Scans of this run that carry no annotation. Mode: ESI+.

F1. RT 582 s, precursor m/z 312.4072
75.109 37
126.930 29
131.989 33
170.152 43
184.237 32
184.891 38
186.005 43
195.065 29
232.886 31
270.274 54
275.193 35
283.017 28
288.155 33
294.301 45
310.135 55
310.171 27
310.308 100
310.366 30

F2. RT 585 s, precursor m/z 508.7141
128.001 71
137.836 98
184.886 81
226.949 67
254.284 79
256.296 68
295.158 76
326.265 75
364.144 64
371.161 95
378.328 78
414.779 64
442.863 65
451.028 86
474.300 70
496.701 65
500.745 67
506.570 100

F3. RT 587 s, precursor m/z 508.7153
184.083 65
238.924 65
288.927 68
306.898 100
322.313 63
324.363 63
328.317 63
393.233 72
420.700 73
439.140 59
441.281 71
442.873 68
450.496 67
461.107 67
469.795 71
475.258 65
506.246 61
506.563 65

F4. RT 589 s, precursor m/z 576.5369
137.090 71
220.934 71
226.951 77
275.150 92
301.175 63
302.177 65
304.985 65
393.205 91
430.903 68
437.143 63
536.579 65
540.846 71
565.412 86
572.522 72
573.360 71
573.393 63
573.896 100
574.900 82

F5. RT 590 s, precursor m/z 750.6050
226.950 1
538.152 1
597.425 1
653.317 2
654.328 2
656.344 2
693.350 6
694.353 5
695.351 3
709.380 100
709.491 2
710.383 45
711.379 41
712.097 1
712.382 15
713.388 5
747.853 2
748.641 2

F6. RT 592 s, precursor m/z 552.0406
122.061 88
165.047 76
174.940 71
226.948 100
241.218 86
259.937 74
282.894 79
352.910 76
359.923 84
377.199 72
410.330 91
481.888 81
503.301 78
527.337 83
531.554 78
534.540 79
549.415 86
550.274 74

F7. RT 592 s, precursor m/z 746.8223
279.191 2
304.245 2
352.185 2
362.931 3
363.958 2
364.209 3
415.266 2
488.432 3
631.424 2
653.328 2
660.577 3
661.592 2
693.350 3
694.360 3
709.212 3
709.380 100
710.384 42
711.381 23

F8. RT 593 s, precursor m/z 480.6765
190.905 47
198.958 40
209.084 51
226.949 82
242.288 38
257.301 44
272.187 43
287.197 41
343.143 42
363.867 38
364.888 42
367.318 100
368.326 73
373.206 43
377.952 39
449.853 41
462.266 44
478.573 50

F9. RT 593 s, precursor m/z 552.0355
128.951 69
166.086 72
203.911 65
214.158 83
216.921 69
222.065 74
226.953 100
243.296 68
252.149 71
272.699 65
283.011 68
317.654 66
493.841 68
518.315 69
545.725 68
549.335 68
549.415 82
550.448 91

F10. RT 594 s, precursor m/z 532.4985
133.103 35
188.100 38
207.957 41
226.951 100
231.797 44
298.171 41
395.220 36
417.149 37
417.242 38
485.493 36
495.836 35
498.913 41
512.497 40
524.722 40
527.670 38
529.312 35
530.367 87
530.533 44

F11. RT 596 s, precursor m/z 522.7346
85.015 24
188.111 20
196.058 19
233.946 19
235.095 23
252.876 24
268.308 24
269.930 21
270.316 32
271.316 34
308.920 24
320.861 33
456.851 23
505.431 25
520.241 67
520.478 22
520.585 100
520.655 21

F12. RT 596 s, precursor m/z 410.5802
61.926 100
157.939 85
222.124 85
270.791 96
272.976 94
336.330 77
371.157 60
371.202 81
381.391 94
408.372 57

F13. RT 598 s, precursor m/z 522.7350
103.953 15
115.111 17
216.930 16
216.991 17
268.305 16
270.280 18
270.313 51
320.860 33
321.863 17
339.193 16
438.024 20
441.287 17
508.047 17
514.882 15
519.398 16
520.242 22
520.579 100

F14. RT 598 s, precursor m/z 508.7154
134.980 76
144.082 55
173.150 65
188.109 70
282.319 68
284.301 100
306.895 61
341.171 59
369.169 72
439.159 80
450.787 65
464.532 59
475.297 66
478.426 56
492.547 97
499.366 87
500.364 94
506.568 59

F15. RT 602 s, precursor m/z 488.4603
107.967 65
132.163 76
156.988 89
166.091 79
182.158 73
184.978 65
197.879 67
202.159 68
216.927 79
226.951 100
252.876 75
342.193 68
351.699 79
352.804 81
412.282 65
422.886 68
485.822 92
486.499 67

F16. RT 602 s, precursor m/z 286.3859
91.037 31
92.120 23
188.985 25
240.270 31
243.879 28
252.161 25
261.919 23
284.292 100

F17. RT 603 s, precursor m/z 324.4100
97.099 68
109.101 89
135.054 76
181.970 77
262.186 55
285.276 100
300.894 61
322.038 76
322.302 59
322.350 73

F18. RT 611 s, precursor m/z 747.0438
216.936 1
226.953 2
269.130 1
362.923 2
402.947 1
441.282 1
653.320 1
655.400 1
659.554 3
693.349 6
694.352 2
695.343 1
709.379 100
709.528 1
709.807 1
710.383 32
711.380 16
712.388 2

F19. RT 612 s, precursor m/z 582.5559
223.178 42
226.946 100
272.204 59
273.893 59
280.189 46
301.233 61
305.242 49
311.212 43
430.907 44
488.360 48
493.553 43
503.322 54
515.347 42
561.850 54
579.628 47
579.714 51
580.361 43
580.555 46

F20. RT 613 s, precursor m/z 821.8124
128.955 47
137.129 40
157.100 36
161.017 45
226.951 100
289.928 39
320.106 36
336.917 38
353.324 47
354.889 42
440.158 37
446.905 41
448.290 39
455.034 47
478.227 76
624.751 41
684.715 46
767.634 41

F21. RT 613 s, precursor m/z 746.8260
103.141 2
226.949 4
362.921 2
608.898 2
631.428 2
653.317 3
659.552 2
664.894 2
668.660 2
693.350 9
694.351 2
705.002 2
708.011 2
709.150 2
709.380 100
710.383 27
711.377 11
744.485 2

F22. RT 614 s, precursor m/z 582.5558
108.081 54
155.109 53
226.950 83
243.945 74
295.176 53
309.260 56
327.237 57
376.874 53
390.208 54
442.863 57
444.869 85
447.910 71
448.227 57
470.361 74
480.548 53
514.874 58
524.866 100
579.348 56

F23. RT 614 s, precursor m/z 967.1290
158.951 3
226.951 5
250.915 3
255.726 3
312.322 5
334.959 4
362.248 3
493.554 3
494.566 100
495.297 46
495.572 41
496.306 10
496.573 8
497.302 4
497.922 3
498.206 4
566.883 3
624.881 3

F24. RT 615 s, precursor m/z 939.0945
131.084 6
158.964 7
226.952 15
301.168 5
339.791 5
362.931 6
397.224 6
430.911 8
439.149 6
466.535 100
467.537 37
467.749 6
468.545 6
775.517 5
804.840 5
839.849 5
899.283 5
935.549 5

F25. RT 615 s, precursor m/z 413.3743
123.882 17
152.953 20
157.048 15
189.019 18
216.920 24
275.160 16
279.890 18
282.322 18
301.141 41
302.140 24
333.141 19
371.159 33
372.161 18
375.204 15
382.158 23
410.471 56
411.294 29
411.476 100

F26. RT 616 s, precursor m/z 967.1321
129.983 8
158.963 8
184.043 10
229.042 8
251.126 9
312.266 10
321.685 10
428.363 8
493.558 8
494.563 100
495.297 15
495.570 52
496.303 14
496.577 31
498.886 8
760.842 8
770.814 9
787.827 8

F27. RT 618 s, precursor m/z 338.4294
100.079 24
111.082 23
123.118 22
128.104 22
138.135 23
142.118 40
149.133 27
151.148 36
157.185 22
163.144 39
167.152 21
226.218 29
254.280 28
282.282 27
298.300 26
303.314 46
321.315 100
336.262 21

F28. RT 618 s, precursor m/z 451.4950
109.066 66
181.158 64
203.029 79
227.951 86
244.860 75
260.026 71
263.119 64
265.234 98
316.184 73
359.251 100
413.264 59
449.306 75

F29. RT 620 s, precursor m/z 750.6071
158.959 2
226.954 2
383.192 2
413.273 2
447.905 2
488.420 3
653.322 3
660.562 2
693.342 5
694.352 4
695.350 4
708.843 2
709.380 100
710.383 45
711.380 58
712.381 18
713.384 4
747.850 3

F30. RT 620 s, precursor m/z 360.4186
96.057 28
105.067 30
158.962 57
163.031 20
189.005 20
226.950 100
293.304 15
313.092 23
329.266 31

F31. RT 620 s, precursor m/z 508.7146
111.114 90
158.956 53
226.954 56
254.284 100
256.304 52
306.894 51
308.899 54
346.091 52
362.956 62
389.175 60
405.118 56
439.149 63
439.958 56
440.144 51
466.171 66
493.553 76
502.523 52
506.554 61

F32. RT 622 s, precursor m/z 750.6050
226.949 3
441.293 2
488.434 5
521.214 2
571.242 2
626.697 2
631.419 2
653.313 3
693.345 6
694.350 4
695.344 4
696.349 2
709.380 100
710.382 50
711.379 54
712.381 17
713.385 4
746.841 2

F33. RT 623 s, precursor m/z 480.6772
49.010 68
166.015 85
184.014 71
228.278 66
241.280 100
256.297 71
301.793 76
321.193 84
323.179 68
381.194 82
406.779 71
420.901 65
431.779 79
450.243 74
457.151 84
464.528 87
465.519 73
478.493 76

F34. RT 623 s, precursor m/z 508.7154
140.956 65
175.952 65
226.949 83
254.064 67
257.258 71
258.278 65
268.276 67
295.169 67
402.356 79
439.154 61
440.735 74
459.464 71
479.537 64
491.797 94
492.550 100
493.899 71
505.436 70
506.560 76

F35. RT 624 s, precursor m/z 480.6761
158.959 34
169.121 34
183.054 34
256.264 33
256.315 39
267.122 40
270.314 33
272.135 34
309.215 36
393.284 38
405.359 34
413.265 100
433.319 36
438.399 34
444.813 33
462.896 34
468.060 39
478.526 34

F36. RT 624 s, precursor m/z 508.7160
119.086 49
144.075 44
147.119 47
226.947 94
271.318 49
280.063 48
282.315 100
304.916 40
306.896 40
308.894 51
366.144 44
371.174 41
372.156 72
379.281 46
432.714 47
442.253 48
491.245 44
492.534 41

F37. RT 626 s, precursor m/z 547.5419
185.926 57
214.152 58
226.879 68
291.192 64
293.268 64
308.228 64
479.405 54
481.376 67
505.087 53
511.366 70
513.033 68
527.995 58
541.735 53
544.542 53
544.833 60
545.308 87
545.371 100
545.541 78

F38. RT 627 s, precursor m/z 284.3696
124.936 100
172.015 84
172.865 85
184.000 57
185.121 61
202.972 80
226.137 82
243.141 66
243.886 74
268.295 67

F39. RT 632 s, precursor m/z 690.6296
158.970 29
226.949 40
279.202 24
280.200 28
280.229 29
320.847 27
418.861 24
434.244 96
435.243 100
436.247 85
558.841 34
576.447 24
654.468 32
655.468 28
656.473 28
670.464 38
687.593 34
688.479 25

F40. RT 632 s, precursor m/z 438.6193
110.109 97
113.060 56
158.964 51
226.948 71
242.288 57
252.882 88
283.245 72
289.129 60
305.176 57
308.288 53
312.322 65
323.121 60
352.666 72
357.142 62
371.160 100
372.156 54
436.322 71
436.493 56

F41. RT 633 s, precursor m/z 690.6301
140.960 24
158.964 24
226.950 78
279.190 43
294.940 26
421.886 24
434.240 100
435.242 37
436.243 29
495.558 26
559.038 26
605.574 24
634.867 29
679.913 27
686.436 54
687.439 68
687.505 26
688.446 42

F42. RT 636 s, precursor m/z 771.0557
158.961 25
159.961 9
203.103 12
226.949 100
270.310 9
320.860 9
362.928 34
387.858 12
430.914 14
494.564 10
498.903 46
566.894 13
568.895 10
634.880 25
693.763 12
767.502 16
767.642 13
768.515 17

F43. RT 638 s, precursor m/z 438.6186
152.083 19
158.964 20
224.184 21
226.952 22
242.280 35
254.870 19
271.318 21
271.803 19
301.182 29
308.295 19
329.244 22
355.977 19
371.164 100
372.170 25
373.010 20
405.307 19
408.348 33
435.358 20

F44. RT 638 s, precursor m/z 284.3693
63.925 70
127.042 79
133.130 70
137.127 70
145.101 59
163.883 57
171.916 57
175.114 67
204.790 68
216.921 71
242.905 57
243.883 100
261.886 49
279.906 62

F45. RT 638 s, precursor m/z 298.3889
97.875 53
135.093 65
149.066 64
158.962 75
159.969 47
162.998 60
178.987 65
184.892 100
187.065 67
202.904 49
227.956 53
235.898 49
252.873 52

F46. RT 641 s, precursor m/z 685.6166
109.103 39
148.151 40
158.963 51
217.206 35
226.953 100
270.176 33
362.922 94
371.141 32
391.196 34
397.268 34
430.909 75
446.891 37
585.421 32
609.096 32
648.441 42
682.459 41
682.637 52
683.434 61

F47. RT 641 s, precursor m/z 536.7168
209.153 41
226.950 59
263.148 51
270.312 41
336.797 43
420.831 49
439.525 46
453.776 45
471.796 100
480.536 57
489.805 69
489.897 42
507.321 52
507.828 53
533.372 59
533.882 44
534.318 70
534.560 53

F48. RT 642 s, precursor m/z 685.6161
208.101 47
226.953 98
242.937 51
249.110 52
265.208 52
294.939 47
325.243 52
336.924 75
362.931 48
486.314 54
498.908 53
515.780 55
528.915 48
598.404 62
646.862 52
682.632 91
683.432 100
683.645 94

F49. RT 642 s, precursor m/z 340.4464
82.884 44
135.010 36
139.112 29
164.026 27
206.025 28
298.319 26
321.311 25
337.894 26
338.208 24
338.341 100

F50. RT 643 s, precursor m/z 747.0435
135.054 3
335.138 3
362.934 3
488.428 6
494.564 3
660.894 3
672.589 8
673.599 6
693.354 8
694.349 4
695.356 3
709.381 100
709.494 3
709.634 3
710.078 3
710.383 30
711.382 12
711.461 3

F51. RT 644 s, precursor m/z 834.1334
158.964 8
226.952 17
228.053 4
270.247 8
362.923 5
430.921 8
446.901 5
493.417 6
494.564 100
495.567 28
496.571 11
498.903 5
566.884 6
666.912 5
702.843 6
702.881 5
770.849 5
770.941 5

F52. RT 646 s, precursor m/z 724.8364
158.963 16
184.890 11
226.954 12
242.924 10
252.874 38
261.154 10
301.168 13
367.283 10
474.416 10
488.425 24
489.447 11
524.825 16
592.814 17
685.435 100
686.435 43
687.448 12
721.464 13
723.161 13

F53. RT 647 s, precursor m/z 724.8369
144.103 8
170.077 10
226.951 14
317.147 8
422.890 9
446.733 9
460.395 12
462.415 9
488.425 20
494.571 9
524.881 8
592.813 12
593.816 8
657.358 12
685.432 100
686.435 13
708.457 8
721.476 15

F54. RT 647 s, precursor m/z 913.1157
226.952 22
307.911 6
362.928 10
377.315 6
430.905 6
438.498 19
476.738 9
494.564 100
495.572 40
496.574 11
523.592 6
816.743 6
844.538 10
865.740 7
909.658 6
909.674 13
910.665 6
911.605 6

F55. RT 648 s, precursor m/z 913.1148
158.960 5
158.991 5
174.930 5
226.952 13
301.206 5
362.928 6
399.830 4
423.005 6
430.909 10
430.938 6
438.497 13
439.502 11
494.566 100
495.570 24
496.580 7
565.096 5
910.651 6
911.580 8

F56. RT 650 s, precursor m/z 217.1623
56.043 44
61.020 49
116.868 50
121.029 62
121.070 46
145.156 57
161.872 60
200.914 43
215.076 59
215.126 100

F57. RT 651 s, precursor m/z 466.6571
151.076 41
226.953 83
242.279 33
252.882 31
253.006 29
291.974 37
315.166 31
332.824 29
353.796 31
356.811 30
362.926 100
400.803 33
424.942 31
457.308 33
463.779 71
464.377 39
464.409 31
464.515 43

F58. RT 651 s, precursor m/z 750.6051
158.961 8
226.947 11
306.888 4
362.930 4
488.430 5
489.426 5
494.564 7
502.456 4
680.312 5
693.341 8
695.342 5
709.259 4
709.380 100
710.380 40
711.379 55
712.379 19
746.846 6
747.855 14

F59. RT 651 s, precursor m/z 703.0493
109.105 13
158.963 18
226.949 99
301.216 11
362.923 34
403.150 12
430.913 100
431.913 14
465.239 12
494.567 20
498.897 39
566.888 37
617.550 26
618.549 13
634.870 13
699.518 11
701.402 11
701.460 15

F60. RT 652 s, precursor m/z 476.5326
133.091 95
149.022 95
164.074 84
200.958 95
209.953 71
226.954 71
228.227 100
228.266 71
242.279 66
256.302 73
284.292 75
326.341 64
337.849 71
344.183 80
473.318 100
473.493 93
474.299 73
474.388 68

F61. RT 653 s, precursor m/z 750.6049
226.951 7
460.437 5
494.559 4
495.572 7
656.343 3
660.811 3
693.340 8
694.346 3
696.337 4
709.379 100
710.381 35
711.379 41
712.381 25
713.386 6
746.616 6
746.847 6
747.849 7
748.841 5

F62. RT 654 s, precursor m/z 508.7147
226.953 72
256.260 61
256.295 49
271.318 57
285.003 40
306.889 49
371.164 57
377.354 44
401.208 36
420.788 38
439.155 38
453.783 46
465.360 36
478.296 36
492.550 36
505.459 36
506.269 38
506.526 100

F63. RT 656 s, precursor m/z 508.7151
142.061 25
184.888 30
226.948 48
239.235 26
254.282 43
256.294 42
270.309 48
272.193 29
298.339 33
332.189 34
349.367 32
437.232 28
439.145 42
441.299 100
457.550 26
470.533 30
492.554 40
506.528 89

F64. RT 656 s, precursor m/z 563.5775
90.978 15
107.953 15
158.964 44
226.950 100
259.987 14
294.936 22
362.924 74
430.916 51
438.698 15
498.900 19
501.368 17
506.558 23
521.581 16
541.836 16
560.381 17
560.420 15
561.304 14
561.404 43

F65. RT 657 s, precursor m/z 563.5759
135.116 20
158.963 68
219.104 16
226.951 96
261.179 18
281.192 17
294.933 40
294.974 17
362.924 100
430.916 24
431.927 17
520.573 16
529.312 20
533.325 22
534.322 18
534.364 18
561.261 21
561.407 45

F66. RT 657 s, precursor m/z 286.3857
132.992 30
170.058 22
215.883 21
216.921 26
217.119 22
218.177 32
243.880 25
252.873 23
281.156 20
284.294 100
284.332 25

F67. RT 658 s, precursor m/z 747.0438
200.949 9
226.950 13
269.208 7
297.336 7
430.913 8
456.838 7
488.432 9
494.562 13
504.326 7
510.593 6
672.586 9
673.598 13
674.388 6
693.346 10
699.376 6
709.377 100
710.382 52
711.371 21

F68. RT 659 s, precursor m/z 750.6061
226.952 13
320.859 5
362.921 5
408.252 5
414.765 5
419.260 5
445.854 5
494.570 7
495.566 8
661.553 6
709.379 100
710.382 49
710.448 5
711.378 60
712.384 18
746.833 18
747.633 5
748.859 6

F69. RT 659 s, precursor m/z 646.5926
158.964 54
226.950 100
282.328 61
353.085 60
378.888 92
387.180 58
389.167 54
392.743 61
435.247 78
445.325 64
481.560 56
566.875 66
578.847 67
582.789 62
617.377 60
635.936 54
643.465 58
644.378 54

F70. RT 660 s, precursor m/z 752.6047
226.952 17
277.137 8
320.866 12
362.918 8
388.852 8
447.102 9
488.510 8
489.438 8
655.306 12
685.433 9
693.346 12
695.338 12
709.380 100
710.385 57
711.377 83
712.382 23
713.380 23
750.654 14

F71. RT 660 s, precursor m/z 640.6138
158.967 100
161.018 60
202.044 64
226.946 80
227.960 54
243.172 57
269.944 55
283.264 73
301.209 54
311.290 54
371.162 87
388.870 67
450.357 61
507.447 61
611.424 56
637.561 58
638.478 56
638.680 67

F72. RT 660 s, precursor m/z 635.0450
90.978 11
119.084 11
123.937 10
158.966 41
199.987 10
226.952 100
231.201 11
263.132 11
272.201 10
302.201 12
362.924 67
430.915 83
498.906 28
569.304 16
598.404 11
633.354 10
633.419 22
633.454 33

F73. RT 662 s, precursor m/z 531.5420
123.939 8
133.984 8
158.963 26
161.078 9
226.951 100
279.197 8
318.794 8
353.089 9
395.743 9
396.352 8
430.922 13
496.330 10
498.904 13
527.520 8
529.314 17
529.373 21
529.456 14
531.536 24

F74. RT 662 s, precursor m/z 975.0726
155.844 8
158.966 14
226.951 58
228.952 9
294.936 14
362.928 22
370.187 11
396.352 11
438.500 13
494.565 100
495.569 27
496.572 17
566.892 17
702.866 13
703.896 9
770.847 15
838.844 11
906.848 9

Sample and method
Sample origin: Cyanobacteria
Mass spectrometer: maXis
Study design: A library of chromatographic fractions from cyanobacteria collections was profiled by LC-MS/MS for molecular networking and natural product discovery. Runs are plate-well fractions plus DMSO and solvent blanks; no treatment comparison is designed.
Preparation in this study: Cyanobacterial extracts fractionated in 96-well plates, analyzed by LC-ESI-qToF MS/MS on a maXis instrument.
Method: LC-ESI-qToF MS/MS, maXis
Dataset: Cyanobacteria
